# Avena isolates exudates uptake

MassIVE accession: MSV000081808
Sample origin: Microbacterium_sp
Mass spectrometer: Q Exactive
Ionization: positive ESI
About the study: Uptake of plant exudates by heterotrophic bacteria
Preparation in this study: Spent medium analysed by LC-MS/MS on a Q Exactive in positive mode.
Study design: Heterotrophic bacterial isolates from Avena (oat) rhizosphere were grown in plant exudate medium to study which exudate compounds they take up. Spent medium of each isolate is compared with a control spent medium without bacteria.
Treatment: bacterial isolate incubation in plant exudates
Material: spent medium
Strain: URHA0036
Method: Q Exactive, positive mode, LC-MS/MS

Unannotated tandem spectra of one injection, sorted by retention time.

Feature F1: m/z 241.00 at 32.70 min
Product m/z      height
   107.1308          45
   138.8943          42
   213.9931         347
   223.9779          96
   232.0034         235
   241.0037         999

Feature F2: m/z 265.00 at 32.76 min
Product m/z      height
    53.9103          29
    65.8843          32
    86.0933          33
   117.9826          33
   132.9768          36
   146.9890          34
   223.9770         339
   241.9876         999
   256.0048         244
   265.0038         859

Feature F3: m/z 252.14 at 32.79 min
Product m/z      height
    51.9897          53
    63.9150          76
    70.0906          53
    98.9848         999
   104.1075         474
   132.1016         118
   189.9442          66
   241.9882         141
   252.1438         866

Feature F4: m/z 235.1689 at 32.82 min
Product m/z      height
    85.8686          67
   128.9539         356
   144.9931         105
   235.1696         999

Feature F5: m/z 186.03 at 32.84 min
Product m/z      height
    88.0223         624
   112.8886          34
   124.0440          28
   128.9546          35
   139.0190          44
   163.0184         999
   181.0290         665

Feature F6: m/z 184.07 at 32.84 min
Product m/z      height
    60.0817          56
    86.0971         349
   125.0001         113
   184.0736         999

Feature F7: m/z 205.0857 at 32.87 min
Product m/z      height
    57.0709         192
   116.0535         157
   149.0236         999
   150.8439          32

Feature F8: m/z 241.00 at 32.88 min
Product m/z      height
    57.9815          32
    69.9862          40
   110.0806          38
   146.0522          41
   147.1322          43
   213.9929         246
   232.0026          76
   241.0036         999

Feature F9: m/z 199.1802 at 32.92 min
Product m/z      height
    56.0614          22
    69.0708         186
    74.0973         999
    83.0864          30
   100.0764         316
   111.1172         134
   175.9859          59
   199.1805         413

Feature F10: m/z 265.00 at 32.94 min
Product m/z      height
    54.9925          26
    94.0742          30
   223.9770         278
   241.9877         999
   256.0033         236
   265.0037         774

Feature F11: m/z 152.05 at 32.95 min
Product m/z      height
    52.0219          12
    58.0661         214
    59.0739         252
   101.0497          12
   152.0475         999

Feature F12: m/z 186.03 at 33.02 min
Product m/z      height
    64.8889          25
    87.0957          28
    88.0223         614
   119.0279          36
   130.9393          53
   163.0183         999
   181.0293         661
   183.8799          32

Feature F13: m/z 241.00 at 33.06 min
Product m/z      height
   213.9924         230
   223.9781          83
   232.0038          72
   241.0039         999

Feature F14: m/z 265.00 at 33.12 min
Product m/z      height
   127.8896          38
   195.9264          39
   223.9771         402
   241.9874         999
   256.0028         231
   265.0038         882

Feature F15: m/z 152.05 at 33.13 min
Product m/z      height
    58.0662         186
    59.0739         225
    68.0164          13
    90.9128          13
   141.0727          13
   146.8724          12
   152.0475         999

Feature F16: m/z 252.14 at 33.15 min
Product m/z      height
    61.0423          62
    98.9848         999
   104.1075         428
   132.1022          76
   219.1099          72
   241.9875         258
   252.1440         830

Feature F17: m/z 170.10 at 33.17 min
Product m/z      height
    72.0452         288
    89.0715         773
    92.0503          52
   125.0891          41
   170.0966         999

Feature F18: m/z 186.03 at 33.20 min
Product m/z      height
    83.0864          39
    88.0222         509
   130.9391          34
   163.0184         999
   181.0290         684

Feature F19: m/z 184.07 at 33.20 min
Product m/z      height
    86.0972         244
   108.8836          56
   125.0004         103
   158.8651          63
   184.0736         999

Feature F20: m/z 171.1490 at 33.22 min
Product m/z      height
    72.0453         367
    83.0861          45
    89.0716         870
   171.1494         999

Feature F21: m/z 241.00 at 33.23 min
Product m/z      height
   137.1581          39
   213.9921         159
   223.9759          65
   232.0031         167
   241.0037         999

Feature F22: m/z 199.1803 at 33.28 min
Product m/z      height
    69.0708         171
    74.0973         999
    83.0862          39
    95.0610          33
   100.0762         348
   111.1173         160
   175.9848         123
   199.1811         462

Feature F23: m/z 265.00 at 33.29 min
Product m/z      height
   174.0033          43
   223.9767         321
   241.9872         999
   248.2561          42
   256.0030         302
   265.0036         935

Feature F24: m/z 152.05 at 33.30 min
Product m/z      height
    58.0661         207
    59.0739         243
    66.9866          16
    88.0064          13
    89.9061          13
    95.0870          13
   133.1680          14
   152.0474         999

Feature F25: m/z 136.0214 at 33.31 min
Product m/z      height
    81.0708         116
    95.0865          66
   108.9753          47
   136.0217         999

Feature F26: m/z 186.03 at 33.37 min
Product m/z      height
    83.0862          49
    88.0223         464
   128.9527          33
   130.9389          32
   163.0183         999
   181.0289         822

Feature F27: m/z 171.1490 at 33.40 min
Product m/z      height
    72.0452         350
    83.0861          74
    89.0716         739
   119.1432          19
   171.1494         999

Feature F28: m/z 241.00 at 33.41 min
Product m/z      height
    68.0696          44
   143.8933          53
   213.9926         272
   223.9766          63
   231.2729          51
   232.0031         216
   241.0038         999

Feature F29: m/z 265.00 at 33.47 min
Product m/z      height
    51.0340          27
    78.9340          36
    95.0341          33
   135.9508          37
   178.8842          40
   185.1628          42
   223.9779         315
   241.9879         999
   256.0036         277

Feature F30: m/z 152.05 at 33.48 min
Product m/z      height
    58.0661         219
    59.0739         252
    98.9075          16
   141.1541          16
   152.0475         999

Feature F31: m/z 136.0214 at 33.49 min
Product m/z      height
    69.9571          42
    95.0861         118
   114.9216          45
   126.9051          44
   136.0218         999

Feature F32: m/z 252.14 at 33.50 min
Product m/z      height
    60.9834          61
    69.9673          58
    98.9847         999
   104.1076         573
   132.1019          73
   241.9885         134

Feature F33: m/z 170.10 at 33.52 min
Product m/z      height
    69.8942          30
    72.0452         370
    85.9542          31
    89.0715         765
   170.0966         999

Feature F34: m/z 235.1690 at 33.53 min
Product m/z      height
    57.0710          60
    89.0659          51
   128.9539         324
   138.1829          49
   220.0801          54
   235.1698         999

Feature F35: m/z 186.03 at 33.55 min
Product m/z      height
    54.9570          24
    84.0596          28
    88.0222         614
    96.0181          32
   105.8477          29
   139.0184          43
   163.0184         999
   181.0291         797

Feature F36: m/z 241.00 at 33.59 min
Product m/z      height
    56.9610          43
    92.9441          52
   118.8799          55
   211.8579          64
   213.9923         307
   232.0033         201
   241.0038         999

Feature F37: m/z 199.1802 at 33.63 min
Product m/z      height
    69.0708          62
    72.0454          30
    74.0973         999
    95.0612          44
   100.0764         219
   111.1174         173
   154.1351          27
   175.9857          59
   199.1809         390

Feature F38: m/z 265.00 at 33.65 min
Product m/z      height
    86.9011          45
   144.9936          47
   167.1919          40
   223.9770         312
   224.1035          38
   237.2234          39
   239.1693          47
   241.9641          72
   241.9873         999
   250.1656          37
   256.0035         299

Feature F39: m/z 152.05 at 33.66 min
Product m/z      height
    58.0661         194
    59.0740         194
    64.3312          14
    66.6532          11
    74.8603          11
    93.5709          13
    97.8255          13
   152.0474         999

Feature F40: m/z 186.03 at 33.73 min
Product m/z      height
    83.0863          48
    88.0223         595
   139.0192          44
   163.0184         999
   181.0290         736
